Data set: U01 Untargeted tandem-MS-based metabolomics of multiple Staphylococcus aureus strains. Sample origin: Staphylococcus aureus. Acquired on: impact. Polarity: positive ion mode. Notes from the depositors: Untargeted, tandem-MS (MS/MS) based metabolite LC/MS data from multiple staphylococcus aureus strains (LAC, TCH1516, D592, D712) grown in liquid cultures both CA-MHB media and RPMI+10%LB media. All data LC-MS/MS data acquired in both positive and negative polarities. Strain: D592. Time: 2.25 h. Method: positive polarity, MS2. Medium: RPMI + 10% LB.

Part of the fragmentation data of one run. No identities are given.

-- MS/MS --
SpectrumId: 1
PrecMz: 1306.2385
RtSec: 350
 Peak m/z         I
 227.1007       159
 344.1801       999
 345.1798       253
 453.2444       103
 454.2370       119
 455.2647       104
 472.2372       187
 583.3260       302
 584.3287       120
 635.3519       110
 636.3409        93
 653.3613       376
 654.3561       122
 926.4991       905
 927.4976       491
 928.5090       202
1025.5687       121
1032.6022       100

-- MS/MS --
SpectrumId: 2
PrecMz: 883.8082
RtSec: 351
 Peak m/z         I
 147.0776       111
 173.1322       207
 198.1213       114
 200.1363       136
 226.1179       455
 227.1012       201
 340.1607       999
 344.1805       844
 345.1847       133
 425.2502       345
 453.2502       330
 454.2465       213
 653.3638       265
 654.3646       118
 816.7603       124
 817.0989       432
 817.4241       226
 817.7706       124

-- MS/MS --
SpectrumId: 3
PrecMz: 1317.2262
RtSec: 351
 Peak m/z         I
 227.1000       278
 340.1577       291
 344.1793       891
 345.1760       284
 453.2404       211
 472.2353       177
 583.3305       311
 635.3568       154
 636.3272       165
 653.3605       509
 654.3694       327
 675.3558       165
 926.5030       999
 927.5021       419
 929.5158       167
 948.4849       240
 991.0657       184
1317.2206       708

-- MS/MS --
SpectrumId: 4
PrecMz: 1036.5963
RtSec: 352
 Peak m/z         I
 227.0984       414
 247.1253       133
 326.1608       103
 342.1830        91
 344.1797       999
 345.1783       232
 454.2230       126
 455.2657       264
 472.2375       203
 583.3220       475
 585.3453       141
 638.3608        87
 650.3823       118
 751.4324       123
 926.4763       145
 926.5137       209
 927.5050       272
1033.6094        90

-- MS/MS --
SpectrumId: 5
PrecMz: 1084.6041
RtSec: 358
 Peak m/z         I
 227.1038       229
 312.1566       273
 326.1956       219
 344.1789       999
 456.2692       203
 475.2143       245
 577.3013       288
 583.3201       943
 584.3303       225
 609.3473       456
 620.3390       228
 638.3470       420
 719.3445       257
 720.3528       214
 926.4937       540
1032.6124       525
1033.6157       351
1034.6033       230

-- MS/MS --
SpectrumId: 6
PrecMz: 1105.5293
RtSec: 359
 Peak m/z         I
 225.1151        64
 236.9921        66
 252.1369        65
 338.2414        74
 344.1835       106
 361.6668        60
 466.2108        62
 583.3077        79
 794.8591        85
 811.8539        60
 817.2388        62
 853.1246        72
 889.2768        62
 929.5060        61
1080.8782        65
1084.5477       139
1086.5895        66
1105.5338       999

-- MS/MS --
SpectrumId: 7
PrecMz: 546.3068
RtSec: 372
 Peak m/z         I
  87.0993        36
  91.0548        52
 107.0841       155
 115.0870        43
 119.0843       999
 120.0884       105
 129.0552        39
 132.1003       145
 135.0785       234
 147.0618        72
 199.0766        38
 305.1395        64
 415.2205        46
 416.2074        54
 438.1956        40
 496.1990        40
 503.1581        37
 528.1724        41

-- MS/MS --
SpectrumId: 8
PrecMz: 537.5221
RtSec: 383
 Peak m/z         I
 142.1646        28
 277.2252        28
 281.2933       110
 282.2808       999
 283.2787       187
 283.3129        60
 289.2162        27
 290.0759        27
 299.0674        35
 299.3068       177
 300.0680        28
 300.2623        31
 300.3008        60
 307.0301        34
 310.3217        27
 355.1306        27
 479.3918        29
 519.5176        31

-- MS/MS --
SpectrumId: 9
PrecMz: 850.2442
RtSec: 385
 Peak m/z         I
 149.0401       110
 223.0655       229
 225.0456       110
 281.0486       181
 285.0102       134
 297.0841       113
 299.0572       138
 341.0217       135
 342.0162       120
 355.0709       999
 356.0711       656
 357.0636       164
 359.0257       262
 371.1002       375
 372.1124       181
 429.0874       280
 430.0899       145
 445.1227       270

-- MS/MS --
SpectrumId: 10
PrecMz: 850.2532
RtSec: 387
 Peak m/z         I
 223.0670       249
 225.0381       141
 266.9974       108
 281.0538       125
 285.0100       183
 299.0641       318
 341.0197       147
 355.0696       999
 356.0686       198
 357.0646       168
 358.0651       110
 359.0238       217
 371.1017       314
 429.0798       177
 430.0949       227
 431.0986        94
 445.1145        97
 447.1079        81

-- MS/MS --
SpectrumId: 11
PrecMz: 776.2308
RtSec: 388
 Peak m/z         I
 167.0585       103
 223.0631       406
 225.0407       117
 281.0504       160
 285.0160       216
 297.0829       108
 299.0634       421
 300.0656       112
 341.0247       127
 355.0726       999
 356.0730       255
 357.0694       203
 359.0286       211
 360.0204       143
 371.1044       304
 372.0991       118
 429.0948       235
 445.1290        86

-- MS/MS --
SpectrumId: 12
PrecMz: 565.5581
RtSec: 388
 Peak m/z         I
 181.0455        40
 211.1163        40
 281.2987        99
 282.2723       895
 283.2818       298
 299.3062       262
 309.3006        76
 310.2105        52
 310.3105       999
 311.2957        67
 312.3072       109
 327.3321       221
 328.3400        70
 335.2266        39
 392.1339        44
 396.1916        40
 562.4348        52
 565.5646        63

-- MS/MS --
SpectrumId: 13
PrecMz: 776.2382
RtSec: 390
 Peak m/z         I
 149.0447       175
 167.0532       127
 223.0626       568
 225.0454       195
 267.0017       146
 281.0517       194
 285.0103       260
 299.0635       414
 300.0658       122
 341.0231       236
 355.0707       999
 356.0673       406
 357.0685       204
 359.0322       399
 371.0980       269
 372.0946       119
 373.0967       122
 429.0823       245

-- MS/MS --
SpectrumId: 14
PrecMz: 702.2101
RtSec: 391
 Peak m/z         I
 149.0440       127
 223.0651       549
 224.0691       104
 225.0495       180
 267.0039       184
 281.0543       196
 285.0144       289
 299.0629       403
 300.0630       119
 341.0311       267
 355.0773       999
 356.0731       303
 357.0709       264
 359.0360       443
 360.0373       116
 371.1040       275
 429.0925       192
 430.0936       144

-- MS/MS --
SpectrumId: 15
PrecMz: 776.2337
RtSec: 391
 Peak m/z         I
 223.0614       201
 225.0460       187
 281.0539       273
 282.0497        84
 285.0125       143
 297.0806       145
 299.0600       287
 300.0684       106
 341.0172        95
 355.0704       999
 356.0753       365
 357.0681       198
 359.0258       209
 371.0933       251
 372.1004       118
 373.0912        93
 429.0901       189
 431.0901       122

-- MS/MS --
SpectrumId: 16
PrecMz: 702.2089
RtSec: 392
 Peak m/z         I
 167.0508       152
 223.0551       537
 225.0406       187
 281.0519       258
 285.0055       384
 297.0786       125
 299.0565       316
 341.0146       201
 355.0665       999
 355.1515       138
 356.0771       244
 357.0687       228
 359.0181       352
 360.0452       132
 371.0888       133
 371.1195       172
 429.0814       201
 429.1223       137

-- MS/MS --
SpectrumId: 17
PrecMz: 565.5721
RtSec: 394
 Peak m/z         I
 115.0928        24
 175.1228        30
 281.2899       146
 282.2721       899
 283.2790       263
 284.2772        28
 299.3026       173
 300.3327        22
 309.3224       205
 310.3038       999
 311.3106       179
 312.3197        61
 327.3300       263
 328.3336        99
 342.1770        22
 357.0222        25
 431.3949        22
 491.2731        24

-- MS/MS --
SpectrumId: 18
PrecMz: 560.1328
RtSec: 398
 Peak m/z         I
 209.0092       139
 209.0335       191
 224.0563       102
 225.0603       288
 226.0489       175
 229.0274       156
 267.0055       113
 268.0004       156
 283.0605       127
 286.0014       129
 289.0064       125
 299.0382       133
 301.0558       138
 302.0605       151
 357.0245       146
 357.0702       211
 358.0655       280
 560.1326       999

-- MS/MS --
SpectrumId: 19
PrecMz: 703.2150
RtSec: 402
 Peak m/z         I
 223.0589       573
 225.0586       121
 227.0328       161
 266.9884       141
 281.0505       141
 285.0070       565
 297.0822       241
 299.0599       456
 300.0758       149
 341.0188       248
 355.0683       999
 356.0688       493
 357.0688       273
 359.0324       374
 360.0323       189
 371.1016       273
 429.0898       222
 430.0897       218

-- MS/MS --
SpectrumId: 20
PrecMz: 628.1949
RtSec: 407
 Peak m/z         I
 149.0378        96
 223.0617       534
 225.0409       229
 266.9970       264
 281.0525       193
 282.0500        82
 285.0114       263
 286.0071        77
 299.0581       302
 300.0668        88
 341.0060       126
 355.0674       999
 356.0667       435
 357.0678       140
 359.0217       247
 371.1033       249
 372.0929        92
 429.0845       120

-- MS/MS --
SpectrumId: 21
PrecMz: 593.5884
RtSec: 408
 Peak m/z         I
 149.0378        79
 239.0963        62
 266.9955        60
 267.9977        82
 281.0545       154
 284.9919        62
 299.0548        66
 300.0516        77
 309.3195       181
 310.3084       999
 311.3183       274
 312.3143        58
 327.3318       347
 328.3434       178
 344.9590        78
 355.0644       212
 356.0642       129
 357.0569        61

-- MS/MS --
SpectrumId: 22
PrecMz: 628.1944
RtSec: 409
 Peak m/z         I
 149.0428        73
 207.0288        80
 223.0636       431
 224.0639       154
 225.0423       311
 267.0011       206
 281.0475       279
 285.0067       320
 286.0116       131
 299.0586       482
 300.0634       149
 341.0162       117
 355.0687       999
 356.0698       306
 357.0719       183
 359.0279       285
 371.1014       169
 429.0941        93

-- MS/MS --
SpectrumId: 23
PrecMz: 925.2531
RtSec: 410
 Peak m/z         I
 223.0580       102
 281.0511       127
 285.0091       172
 297.0814        88
 299.0610       238
 341.0226       155
 355.0690       999
 356.0713       427
 357.0704       186
 359.0277       298
 360.0370       179
 371.0965       421
 372.0992       204
 373.0943       131
 429.0838       316
 430.1051       151
 431.0893       117
 445.1172       190

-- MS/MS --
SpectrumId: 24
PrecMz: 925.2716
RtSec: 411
 Peak m/z         I
 223.0653       155
 266.9962       137
 282.0482       123
 285.0104       154
 297.0805       109
 299.0639       231
 341.0177       183
 355.0707       999
 356.0662       240
 357.0614       232
 359.0288       314
 360.0237       132
 371.1014       486
 372.1066       202
 429.0852       260
 430.0862       122
 431.0818       121
 445.1184       110

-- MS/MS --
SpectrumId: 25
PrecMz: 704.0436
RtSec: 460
 Peak m/z         I
 196.2151        56
 320.9028        50
 432.0296        54
 466.0055        57
 498.9826        58
 517.4257        79
 519.9799        54
 630.8356        55
 643.9460       196
 644.0104       999
 644.9658        81
 645.0165       199
 645.9835        50
 659.9927        50

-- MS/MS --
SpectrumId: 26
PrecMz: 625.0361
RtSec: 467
 Peak m/z         I
 289.9395        13
 331.9496        18
 351.9610        10
 393.9684        34
 413.9738        21
 415.9698        18
 455.9870        23
 475.9931        25
 477.9897        51
 540.0048       132
 541.0143        27
 558.0156        43
 622.0303       999
 623.0326       306

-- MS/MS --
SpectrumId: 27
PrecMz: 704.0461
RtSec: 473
 Peak m/z         I
 164.9815        70
 224.8249        56
 262.9181        58
 296.8587        62
 350.9567        60
 425.8717        52
 500.9283        58
 505.4953        59
 550.9609        53
 602.0382       142
 644.0096       999
 645.0200       190

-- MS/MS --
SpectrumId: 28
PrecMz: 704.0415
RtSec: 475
 Peak m/z         I
 311.9390        50
 349.0023        45
 459.2708        46
 470.9907        57
 565.1109        46
 602.0354        61
 621.2161        44
 644.0144       999
 645.0244       134

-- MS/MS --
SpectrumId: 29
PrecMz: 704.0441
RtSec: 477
 Peak m/z         I
 354.0184        46
 388.3670        43
 389.9339        52
 406.8974        43
 424.9407        61
 485.9182        49
 504.1123        50
 541.9370        45
 602.0098       170
 644.0157       999
 645.0039       202

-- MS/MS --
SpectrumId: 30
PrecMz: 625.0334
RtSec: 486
 Peak m/z         I
 331.9545        13
 351.9597        12
 393.9717        27
 413.9776        18
 415.9724        22
 455.9869        24
 475.9949        26
 477.9899        48
 540.0076       132
 541.0113        25
 558.0186        36
 559.0181        14
 622.0303       999
 623.0334       302

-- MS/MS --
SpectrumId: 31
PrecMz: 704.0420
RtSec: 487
 Peak m/z         I
  84.9612        61
 343.0356        55
 347.8368        50
 380.9457        54
 494.9254        63
 496.9418        50
 539.0842        72
 589.1122        52
 602.0314        47
 622.0297        52
 644.0106       999
 645.0161       164

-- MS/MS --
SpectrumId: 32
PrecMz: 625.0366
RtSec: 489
 Peak m/z         I
 331.9534        15
 351.9582        11
 393.9697        35
 413.9755        21
 415.9709        23
 455.9879        25
 475.9927        34
 477.9885        53
 478.9875        13
 540.0052       124
 541.0081        29
 558.0172        39
 559.0240        11
 622.0291       999
 623.0330       295

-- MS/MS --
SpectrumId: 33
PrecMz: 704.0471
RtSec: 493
 Peak m/z         I
  84.9132        52
 135.0135        50
 154.0508        54
 271.9596        66
 342.9851        69
 357.0282        50
 423.8376        50
 602.0389        50
 603.0236        49
 644.0113       999
 645.0103       212

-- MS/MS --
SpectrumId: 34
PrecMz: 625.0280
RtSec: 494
 Peak m/z         I
 331.9529        16
 351.9551        12
 393.9709        28
 413.9762        24
 415.9694        21
 455.9847        28
 475.9927        32
 477.9877        48
 478.9898        11
 540.0064       123
 541.0092        27
 558.0172        43
 622.0295       999
 623.0316       291

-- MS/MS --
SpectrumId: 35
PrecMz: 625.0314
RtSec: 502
 Peak m/z         I
 331.9521        20
 393.9695        26
 413.9753        22
 415.9717        20
 455.9863        23
 475.9936        29
 477.9884        52
 478.9926        10
 540.0071       122
 541.0080        26
 558.0175        37
 622.0291       999
 623.0330       295

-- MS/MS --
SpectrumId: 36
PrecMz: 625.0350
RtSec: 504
 Peak m/z         I
 289.9395        12
 331.9529        21
 351.9544        14
 393.9678        27
 413.9768        20
 415.9708        19
 455.9868        33
 475.9921        24
 477.9867        49
 540.0066       114
 541.0102        26
 558.0172        37
 559.0182        10
 622.0266       999
 623.0305       315

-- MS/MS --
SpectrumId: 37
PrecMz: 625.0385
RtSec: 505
 Peak m/z         I
 289.9407        13
 331.9512        21
 351.9579        16
 393.9700        32
 413.9755        21
 415.9729        15
 455.9837        27
 457.9851        11
 475.9940        30
 477.9906        46
 478.9861        10
 540.0056       121
 541.0093        27
 558.0144        35
 622.0289       999
 623.0330       301

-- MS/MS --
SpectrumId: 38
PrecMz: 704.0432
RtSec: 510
 Peak m/z         I
  86.0929        71
 217.9043        61
 303.9695        52
 365.9268        59
 447.1909        55
 602.0325       182
 644.0158       999
 645.0120       172
 685.9680        56

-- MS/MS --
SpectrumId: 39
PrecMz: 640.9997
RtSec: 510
 Peak m/z         I
 162.8493       295
 176.0618       268
 191.0816       298
 258.0063       288
 296.9780       491
 325.9286       332
 378.9530       400
 399.0015       274
 422.9386       301
 502.8436       332
 540.0054       369
 602.0215       999
 603.0203       271

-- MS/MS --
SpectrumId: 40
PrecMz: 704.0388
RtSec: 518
 Peak m/z         I
  80.9463        75
 201.0028        62
 251.0987        55
 353.9899        63
 479.9835        61
 602.0351       113
 622.0248        86
 644.0093       999
 644.9629        71
 645.0213       296
 685.9717        58

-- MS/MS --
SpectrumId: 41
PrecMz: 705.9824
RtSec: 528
 Peak m/z         I
 317.9821        65
 392.8761        51
 413.8321        45
 426.9374        45
 602.0288       133
 622.0267       150
 623.0319        56
 628.1614        61
 639.9729        69
 644.0162       999
 645.0113       152
 705.9778       117

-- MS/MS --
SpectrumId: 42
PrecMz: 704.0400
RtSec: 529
 Peak m/z         I
 124.0363        48
 167.9977        42
 182.9908        45
 238.9475        41
 436.0316        45
 480.3203        49
 487.4893        46
 497.8553        46
 522.9556        49
 544.9507        49
 602.0174        76
 622.0253        57
 640.3511        50
 644.0099       999
 645.0093       277
 646.0218        60
 685.9776        73

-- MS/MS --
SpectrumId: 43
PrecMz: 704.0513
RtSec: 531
 Peak m/z         I
 156.9843        40
 198.0789        41
 326.7676        37
 362.8982        51
 394.0280        46
 397.1492        46
 400.8919        41
 629.0913        51
 644.0096       999
 645.0098       193
 646.0005        46

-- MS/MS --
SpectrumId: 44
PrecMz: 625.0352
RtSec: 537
 Peak m/z         I
 289.9405        11
 331.9541        13
 351.9585        14
 393.9708        42
 413.9759        18
 415.9710        20
 455.9861        28
 457.9843        11
 475.9932        31
 477.9883        57
 540.0069       142
 541.0090        30
 558.0173        48
 622.0305       999
 623.0326       307

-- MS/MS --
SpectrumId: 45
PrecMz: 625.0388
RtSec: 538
 Peak m/z         I
 269.9359        11
 331.9533        16
 351.9600        14
 393.9694        34
 413.9775        21
 415.9727        16
 455.9886        25
 475.9960        27
 477.9904        52
 540.0068       124
 541.0106        32
 558.0160        39
 622.0287       999
 623.0324       311
